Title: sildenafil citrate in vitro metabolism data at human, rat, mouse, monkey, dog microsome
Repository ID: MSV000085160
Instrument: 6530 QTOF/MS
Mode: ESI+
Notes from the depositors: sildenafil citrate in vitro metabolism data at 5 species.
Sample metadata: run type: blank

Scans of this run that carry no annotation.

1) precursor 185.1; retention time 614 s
[101.0 100]
[102.9 86]
[103.5 27]
[104.9 79]
[109.0 41]
[121.0 59]
[130.9 72]
[131.0 64]
[133.0 68]
[142.9 22]

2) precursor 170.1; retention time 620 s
[101.0 39]
[103.0 20]
[112.0 100]
[119.0 7]
[123.9 14]
[125.9 37]
[126.0 9]
[130.1 13]
[151.9 7]
[161.6 7]

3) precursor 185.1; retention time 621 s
[101.0 100]
[101.0 6]
[103.0 35]
[104.0 9]
[105.0 14]
[109.0 9]
[122.9 7]
[126.9 23]
[136.9 13]
[142.9 18]

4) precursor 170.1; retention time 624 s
[101.0 11]
[102.9 100]
[103.8 9]
[104.9 17]
[105.0 9]
[114.0 8]
[119.0 10]
[123.9 8]
[127.3 8]
[136.0 8]

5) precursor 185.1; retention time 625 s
[101.0 100]
[101.0 36]
[102.9 36]
[102.9 28]
[104.0 17]
[104.9 28]
[105.0 26]
[112.0 32]
[127.9 62]
[140.9 24]

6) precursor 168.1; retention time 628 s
[100.0 14]
[101.0 47]
[101.0 25]
[102.0 99]
[102.9 91]
[105.0 16]
[111.0 66]
[123.0 20]
[130.0 100]
[147.8 12]

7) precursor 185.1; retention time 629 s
[101.0 100]
[102.0 13]
[102.9 30]
[104.2 9]
[121.0 16]
[126.9 8]
[129.0 7]
[138.9 15]
[172.9 16]
[180.9 7]

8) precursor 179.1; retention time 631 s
[100.9 10]
[101.0 100]
[102.0 8]
[103.0 4]
[103.0 39]
[104.9 4]
[140.9 7]
[152.1 8]
[152.1 3]
[164.9 3]

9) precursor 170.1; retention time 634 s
[101.0 100]
[102.9 11]
[106.7 9]
[111.0 36]
[121.0 74]
[124.9 12]
[125.9 50]
[129.9 22]
[142.9 12]
[169.9 21]

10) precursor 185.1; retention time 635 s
[101.0 100]
[102.0 55]
[102.5 59]
[102.9 85]
[115.0 17]
[121.0 74]
[121.8 14]
[122.9 28]
[127.0 64]
[142.9 30]

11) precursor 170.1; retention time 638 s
[103.0 17]
[103.5 18]
[104.9 20]
[105.0 13]
[106.5 100]
[106.6 6]
[115.1 22]
[133.0 35]
[143.9 13]
[165.6 6]

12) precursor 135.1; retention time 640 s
[101.0 14]
[103.9 5]
[105.0 13]
[116.0 17]
[118.6 6]
[120.1 5]
[122.3 100]
[122.3 10]
[122.4 14]
[130.0 5]

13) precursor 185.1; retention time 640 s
[101.0 79]
[102.0 30]
[102.9 100]
[104.9 52]
[121.0 24]
[129.0 10]
[142.9 14]
[147.6 7]
[151.0 6]
[161.3 4]

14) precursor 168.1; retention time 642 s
[101.0 15]
[102.0 29]
[102.0 61]
[103.0 100]
[111.7 19]
[121.8 15]
[130.0 30]
[131.6 25]
[136.4 34]
[159.5 19]

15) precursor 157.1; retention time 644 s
[100.1 11]
[102.9 100]
[104.0 12]
[107.5 11]
[111.9 25]
[112.9 18]
[116.0 52]
[124.6 9]
[138.1 8]
[148.9 8]

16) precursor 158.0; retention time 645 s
[101.0 81]
[102.9 100]
[115.3 7]
[125.5 9]
[129.0 36]
[134.1 8]
[150.2 7]
[153.7 9]
[157.7 16]

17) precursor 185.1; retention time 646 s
[101.0 44]
[102.0 26]
[102.9 44]
[104.9 47]
[107.0 26]
[121.0 100]
[131.1 28]
[142.9 56]
[143.9 35]
[162.9 42]

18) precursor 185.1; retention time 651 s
[101.0 53]
[101.0 55]
[102.0 37]
[102.9 81]
[105.0 23]
[126.9 50]
[142.9 100]
[143.9 63]
[162.9 28]
[177.0 23]

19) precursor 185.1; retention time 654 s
[101.0 100]
[102.0 14]
[103.1 10]
[104.9 13]
[114.0 32]
[122.0 22]
[128.0 9]
[129.0 13]
[156.5 11]
[184.9 22]

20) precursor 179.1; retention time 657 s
[101.0 32]
[101.0 100]
[102.0 11]
[103.0 19]
[104.9 5]
[110.9 9]
[123.0 8]
[128.0 8]
[144.0 6]
[162.9 15]

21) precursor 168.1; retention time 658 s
[101.0 65]
[101.0 13]
[102.0 22]
[102.0 26]
[104.9 13]
[105.9 43]
[108.0 100]
[109.0 30]
[111.0 25]
[141.1 18]

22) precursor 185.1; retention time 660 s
[101.0 100]
[103.0 69]
[121.0 29]
[123.5 6]
[127.9 18]
[141.0 5]
[142.9 23]
[145.6 11]
[162.8 13]
[177.7 5]

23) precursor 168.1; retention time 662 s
[101.0 100]
[101.2 11]
[105.0 72]
[108.2 15]
[109.0 39]
[116.3 16]
[133.0 21]
[146.0 12]
[161.7 13]
[161.8 12]

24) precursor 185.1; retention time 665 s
[101.0 100]
[102.9 46]
[113.0 16]
[121.0 34]
[122.9 30]
[125.0 13]
[129.0 14]
[130.1 35]
[155.1 15]
[171.0 12]

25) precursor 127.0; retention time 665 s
[101.9 30]
[105.0 100]

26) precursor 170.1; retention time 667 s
[101.0 100]
[116.1 47]
[119.9 35]
[120.5 12]
[141.9 29]
[157.4 8]
[158.3 7]
[159.5 8]
[162.9 13]
[165.2 8]

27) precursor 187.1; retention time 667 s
[101.0 100]
[101.0 27]
[102.9 43]
[104.0 53]
[110.0 31]
[121.9 29]
[126.9 25]
[143.0 28]
[144.9 44]
[163.9 34]

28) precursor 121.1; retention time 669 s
[102.9 55]
[104.6 7]
[106.1 100]
[106.3 6]
[107.1 8]
[108.1 18]
[119.4 6]
[121.1 16]

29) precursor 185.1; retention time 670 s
[101.0 29]
[103.9 13]
[104.9 49]
[120.0 12]
[121.0 27]
[131.1 100]
[142.6 11]
[142.9 13]
[161.9 12]
[176.9 39]

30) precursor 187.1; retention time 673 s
[101.0 100]
[102.0 17]
[104.9 17]
[107.0 35]
[143.9 44]
[160.1 26]
[160.9 31]
[161.9 18]
[184.9 28]
[185.0 17]

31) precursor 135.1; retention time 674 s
[101.4 11]
[103.0 38]
[105.4 10]
[105.5 8]
[110.3 21]
[115.3 8]
[121.1 100]
[130.5 9]

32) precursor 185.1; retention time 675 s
[101.0 100]
[102.0 23]
[102.9 28]
[109.0 16]
[120.9 15]
[128.9 23]
[142.9 10]
[156.9 14]
[161.9 10]
[162.9 25]

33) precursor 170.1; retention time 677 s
[100.1 24]
[101.0 82]
[102.9 58]
[112.5 12]
[124.9 100]
[125.1 9]
[141.4 9]
[147.6 14]
[160.9 43]
[162.1 10]

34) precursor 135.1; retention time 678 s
[101.0 49]
[105.1 36]
[114.9 15]
[117.7 11]
[119.2 39]
[120.1 100]
[133.5 11]

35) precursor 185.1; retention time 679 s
[101.0 44]
[103.0 24]
[105.0 100]
[121.0 13]
[127.9 15]
[141.9 35]
[141.9 24]
[142.9 20]
[143.9 42]
[145.0 30]

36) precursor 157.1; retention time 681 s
[101.0 31]
[118.5 9]
[120.9 100]
[128.3 10]
[129.5 9]
[155.6 8]
[156.9 9]

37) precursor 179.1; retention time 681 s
[100.9 11]
[101.0 100]
[101.3 6]
[102.0 6]
[102.9 8]
[103.0 33]
[122.8 7]
[123.0 8]
[132.9 9]
[133.0 8]

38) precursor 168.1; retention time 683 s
[101.0 45]
[103.0 39]
[105.0 14]
[111.0 100]
[121.0 35]
[125.0 34]
[125.0 14]
[127.0 17]
[133.0 79]
[138.0 21]

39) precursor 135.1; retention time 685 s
[101.0 100]
[101.1 11]
[102.7 10]
[106.1 41]
[106.7 8]
[124.9 10]
[127.8 9]
[128.4 10]

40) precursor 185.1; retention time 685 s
[101.0 57]
[102.9 93]
[103.0 68]
[104.9 100]
[121.0 30]
[123.9 49]
[127.9 26]
[129.0 22]
[130.0 40]
[140.9 45]

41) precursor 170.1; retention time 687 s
[101.0 100]
[102.9 52]
[105.0 36]
[110.7 11]
[130.5 12]
[134.4 18]
[135.0 27]
[140.9 11]
[142.9 52]
[155.4 19]

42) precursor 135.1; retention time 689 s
[102.9 100]
[105.0 22]
[108.0 11]
[108.1 44]
[118.9 19]
[119.6 11]
[135.2 13]

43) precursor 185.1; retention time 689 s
[101.0 100]
[102.0 24]
[104.0 29]
[104.9 47]
[106.0 52]
[106.0 67]
[111.0 56]
[121.0 87]
[142.9 48]
[144.9 39]

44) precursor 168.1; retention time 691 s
[103.0 26]
[103.1 30]
[104.9 94]
[114.6 14]
[122.2 27]
[122.9 39]
[133.0 13]
[142.9 23]
[143.9 100]
[166.3 15]

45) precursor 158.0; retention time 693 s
[100.9 40]
[102.0 100]
[103.0 73]
[103.0 15]
[105.0 50]
[126.3 14]
[130.9 8]
[134.8 19]
[139.0 11]
[139.9 16]

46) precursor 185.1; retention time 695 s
[101.0 100]
[102.9 37]
[104.9 33]
[109.0 21]
[117.5 99]
[122.4 23]
[128.1 42]
[131.0 33]
[141.0 21]
[142.9 35]

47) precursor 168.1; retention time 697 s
[100.9 89]
[102.9 31]
[111.0 83]
[117.9 15]
[118.1 80]
[125.0 100]
[131.2 16]
[133.0 62]
[138.9 62]
[160.0 50]

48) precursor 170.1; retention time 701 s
[101.0 26]
[103.0 100]
[106.3 12]
[119.1 32]
[128.1 46]
[132.9 29]
[134.0 76]
[140.9 18]
[147.5 13]
[158.9 52]

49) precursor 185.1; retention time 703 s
[101.0 100]
[102.0 9]
[102.9 19]
[103.0 20]
[109.0 10]
[121.0 22]
[126.9 10]
[141.0 9]
[142.9 24]
[144.9 14]

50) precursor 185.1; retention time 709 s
[100.9 45]
[101.0 100]
[103.9 47]
[123.0 58]
[126.9 42]
[142.9 70]
[145.6 19]
[160.9 33]
[162.9 37]
[180.9 21]

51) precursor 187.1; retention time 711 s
[101.0 100]
[103.0 22]
[105.0 29]
[121.0 8]
[123.0 27]
[137.6 12]
[144.9 16]
[159.3 10]
[162.9 23]
[183.9 16]

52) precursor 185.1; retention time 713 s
[101.0 31]
[102.0 29]
[103.0 100]
[106.9 36]
[127.0 58]
[128.1 42]
[128.9 48]
[129.0 29]
[140.9 33]
[144.9 48]

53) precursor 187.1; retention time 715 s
[101.0 49]
[103.0 20]
[104.0 45]
[127.9 15]
[142.9 21]
[156.1 16]
[162.9 20]
[170.9 100]
[171.1 19]
[181.9 27]

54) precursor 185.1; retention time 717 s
[101.0 100]
[102.0 36]
[107.0 16]
[122.9 39]
[126.9 39]
[131.0 17]
[134.9 31]
[140.9 36]
[144.9 11]
[170.9 16]

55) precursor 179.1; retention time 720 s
[100.9 4]
[101.0 100]
[102.0 26]
[103.0 24]
[103.0 90]
[103.1 3]
[121.0 4]
[130.0 9]
[138.9 8]
[152.1 4]

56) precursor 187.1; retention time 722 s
[100.9 22]
[101.0 62]
[102.9 52]
[104.0 63]
[114.0 67]
[118.0 100]
[119.1 20]
[123.0 30]
[130.9 83]
[132.9 72]

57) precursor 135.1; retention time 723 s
[100.8 9]
[102.7 9]
[105.0 100]
[105.1 11]
[106.1 29]
[114.5 9]
[122.1 41]
[125.7 15]

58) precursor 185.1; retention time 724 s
[101.0 100]
[102.9 30]
[102.9 21]
[104.1 21]
[105.0 14]
[121.0 35]
[129.5 7]
[131.0 36]
[142.9 15]
[157.1 14]

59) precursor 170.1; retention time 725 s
[101.3 10]
[102.0 26]
[103.0 100]
[103.0 9]
[103.9 17]
[112.9 26]
[121.0 8]
[123.3 9]
[128.1 29]
[139.0 22]

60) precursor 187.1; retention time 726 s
[101.0 96]
[101.0 47]
[102.0 100]
[102.9 30]
[104.0 33]
[104.0 20]
[120.9 49]
[129.0 30]
[147.1 18]
[162.9 18]

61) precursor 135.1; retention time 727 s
[100.9 9]
[103.9 44]
[104.1 44]
[105.0 100]
[106.1 37]
[106.1 10]
[107.7 10]
[115.5 9]
[118.3 14]

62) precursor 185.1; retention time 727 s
[101.0 100]
[102.9 70]
[105.0 27]
[107.0 31]
[122.9 38]
[129.0 67]
[140.9 27]
[142.9 69]
[163.9 21]
[170.1 38]

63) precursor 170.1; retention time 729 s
[100.3 8]
[101.0 85]
[101.9 60]
[102.9 22]
[107.0 13]
[119.0 22]
[128.1 100]
[129.9 14]
[130.0 53]
[133.5 9]

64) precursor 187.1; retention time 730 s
[101.0 100]
[103.0 76]
[104.0 62]
[107.0 23]
[121.0 32]
[129.0 21]
[141.9 22]
[142.9 44]
[151.9 23]
[162.9 19]

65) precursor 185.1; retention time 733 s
[100.1 8]
[100.5 21]
[101.0 100]
[102.9 31]
[103.4 5]
[119.0 46]
[123.9 19]
[126.9 12]
[129.0 6]
[141.9 9]

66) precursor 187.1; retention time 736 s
[101.0 100]
[103.0 37]
[105.0 31]
[109.0 18]
[117.1 15]
[119.0 49]
[121.0 13]
[149.0 21]
[161.4 15]
[180.9 15]

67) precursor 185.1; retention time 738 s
[100.2 8]
[101.0 100]
[101.4 16]
[102.9 37]
[108.5 13]
[109.0 18]
[122.8 8]
[142.9 13]
[143.9 11]
[177.3 11]

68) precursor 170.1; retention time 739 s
[101.0 19]
[103.9 56]
[104.9 100]
[111.0 33]
[118.5 30]
[118.9 36]
[125.0 22]
[127.9 23]
[133.0 55]
[160.9 50]

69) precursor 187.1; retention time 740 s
[102.0 100]
[103.0 56]
[105.0 25]
[110.0 43]
[120.9 29]
[122.9 60]
[123.9 43]
[129.0 31]
[162.9 46]
[180.9 19]

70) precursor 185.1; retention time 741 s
[101.0 100]
[101.9 23]
[102.9 36]
[103.0 26]
[105.0 47]
[116.9 31]
[121.0 18]
[137.0 20]
[144.9 30]
[180.9 22]

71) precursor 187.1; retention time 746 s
[101.0 100]
[102.0 26]
[102.9 18]
[104.0 21]
[108.9 12]
[120.9 19]
[121.0 14]
[142.9 16]
[144.9 14]
[171.0 14]

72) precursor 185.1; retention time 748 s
[101.0 100]
[102.9 67]
[110.0 17]
[121.3 15]
[127.0 30]
[131.0 48]
[132.0 43]
[142.9 17]
[144.9 20]
[167.1 26]

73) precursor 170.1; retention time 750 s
[101.5 11]
[103.0 34]
[106.0 100]
[110.0 15]
[112.0 11]
[123.0 19]
[128.5 19]
[131.3 14]
[141.8 9]
[166.7 8]

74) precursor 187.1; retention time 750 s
[101.0 100]
[101.9 40]
[103.0 65]
[109.0 30]
[122.9 39]
[123.0 50]
[126.9 19]
[129.0 14]
[142.9 39]
[162.9 61]

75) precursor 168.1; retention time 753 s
[101.2 17]
[103.0 57]
[104.0 100]
[109.0 28]
[120.1 57]
[123.0 67]
[133.0 12]
[142.9 35]
[163.3 11]
[163.7 12]

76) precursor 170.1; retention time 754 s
[101.0 79]
[101.4 15]
[102.0 8]
[103.0 12]
[105.0 100]
[105.0 53]
[105.1 8]
[121.0 39]
[155.3 8]
[158.4 8]

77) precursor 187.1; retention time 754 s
[101.0 100]
[103.1 23]
[104.0 27]
[104.2 6]
[112.9 15]
[113.0 17]
[126.9 10]
[129.0 14]
[131.0 50]
[142.9 11]

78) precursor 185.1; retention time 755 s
[101.0 68]
[102.0 74]
[102.9 100]
[103.2 12]
[104.9 18]
[104.9 11]
[128.9 32]
[141.9 37]
[160.9 22]
[161.9 38]

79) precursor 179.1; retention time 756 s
[101.0 100]
[102.0 15]
[103.0 12]
[103.0 7]
[108.0 16]
[108.0 10]
[121.6 6]
[124.1 6]
[161.9 8]
[162.9 6]

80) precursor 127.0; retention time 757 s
[101.6 65]
[106.3 65]
[111.9 93]
[114.0 65]
[118.9 87]
[123.8 73]
[124.1 100]
[127.0 87]

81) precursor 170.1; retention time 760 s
[101.0 40]
[102.9 100]
[105.0 6]
[108.1 36]
[121.0 27]
[121.1 24]
[124.4 9]
[126.9 45]
[127.9 22]
[156.1 16]

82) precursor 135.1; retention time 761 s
[102.6 9]
[103.7 9]
[108.1 47]
[108.1 10]
[114.7 10]
[120.1 100]
[125.0 50]
[127.2 23]

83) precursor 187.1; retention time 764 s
[101.0 100]
[103.0 28]
[103.9 15]
[104.0 44]
[105.0 30]
[121.0 15]
[125.9 25]
[129.0 28]
[133.0 15]
[143.0 26]

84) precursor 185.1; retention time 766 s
[101.0 82]
[101.9 29]
[102.0 23]
[102.9 100]
[103.9 11]
[105.1 25]
[110.9 26]
[126.9 23]
[127.9 27]
[143.9 15]

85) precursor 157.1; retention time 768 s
[101.0 100]
[101.1 12]
[103.0 63]
[105.7 9]
[109.1 20]
[121.0 60]
[122.0 8]
[125.1 8]
[142.0 12]
[145.3 17]

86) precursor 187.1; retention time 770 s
[101.0 100]
[101.2 28]
[103.0 69]
[104.0 66]
[105.0 66]
[106.0 23]
[107.0 19]
[120.0 33]
[136.2 28]
[164.1 17]

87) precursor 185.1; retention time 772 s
[101.0 100]
[102.0 8]
[103.0 11]
[104.0 14]
[104.9 8]
[110.9 32]
[114.9 14]
[121.7 8]
[123.9 11]
[126.9 19]

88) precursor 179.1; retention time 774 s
[101.0 9]
[101.0 100]
[102.0 16]
[102.9 10]
[103.0 84]
[107.0 30]
[123.0 10]
[142.9 11]
[156.5 15]
[160.6 13]

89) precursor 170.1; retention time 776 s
[101.0 62]
[101.9 100]
[108.9 15]
[112.9 50]
[115.3 11]
[123.9 46]
[124.9 69]
[133.0 15]
[134.4 11]
[142.9 24]

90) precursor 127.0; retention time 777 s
[101.0 100]
[101.4 11]
[121.3 11]
[123.1 11]
[123.6 11]

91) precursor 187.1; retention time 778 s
[101.0 100]
[101.0 35]
[103.0 19]
[111.0 19]
[118.1 34]
[122.9 29]
[142.9 16]
[155.1 30]
[164.9 32]
[168.9 19]

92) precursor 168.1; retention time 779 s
[101.0 21]
[103.0 100]
[111.0 28]
[115.1 33]
[118.2 15]
[118.9 52]
[119.1 64]
[120.0 34]
[120.9 26]
[121.0 27]

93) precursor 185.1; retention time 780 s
[101.0 100]
[102.9 24]
[111.1 15]
[118.9 32]
[120.9 27]
[122.9 8]
[132.1 10]
[142.9 11]
[146.0 7]
[172.1 16]

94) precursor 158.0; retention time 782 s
[101.8 25]
[104.0 100]
[104.1 13]
[106.0 14]
[117.1 47]
[118.9 31]
[121.2 11]
[122.9 11]
[143.9 12]
[149.2 11]

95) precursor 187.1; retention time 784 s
[101.0 100]
[102.9 20]
[103.0 11]
[107.1 16]
[111.1 7]
[128.0 22]
[129.0 12]
[129.9 12]
[136.0 15]
[162.9 6]

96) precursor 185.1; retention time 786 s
[101.0 100]
[102.9 23]
[103.0 12]
[103.0 9]
[110.9 17]
[118.9 14]
[122.9 24]
[125.0 17]
[143.0 8]
[166.9 7]

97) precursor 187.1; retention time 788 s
[101.0 100]
[102.0 16]
[102.9 26]
[105.0 60]
[106.9 31]
[111.0 21]
[140.9 10]
[142.9 28]
[144.9 44]
[159.2 9]

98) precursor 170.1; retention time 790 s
[101.0 100]
[101.1 6]
[108.9 11]
[115.4 7]
[134.9 21]
[135.2 8]
[152.6 8]
[160.6 37]
[163.7 7]
[165.4 10]

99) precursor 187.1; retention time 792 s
[101.0 100]
[102.0 22]
[103.0 18]
[105.0 17]
[106.0 27]
[114.0 19]
[117.0 26]
[135.0 23]
[160.9 21]
[164.9 17]

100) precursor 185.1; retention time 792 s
[101.0 100]
[102.0 16]
[102.9 28]
[104.9 13]
[121.0 23]
[121.0 11]
[122.9 33]
[124.9 16]
[129.0 23]
[158.9 14]
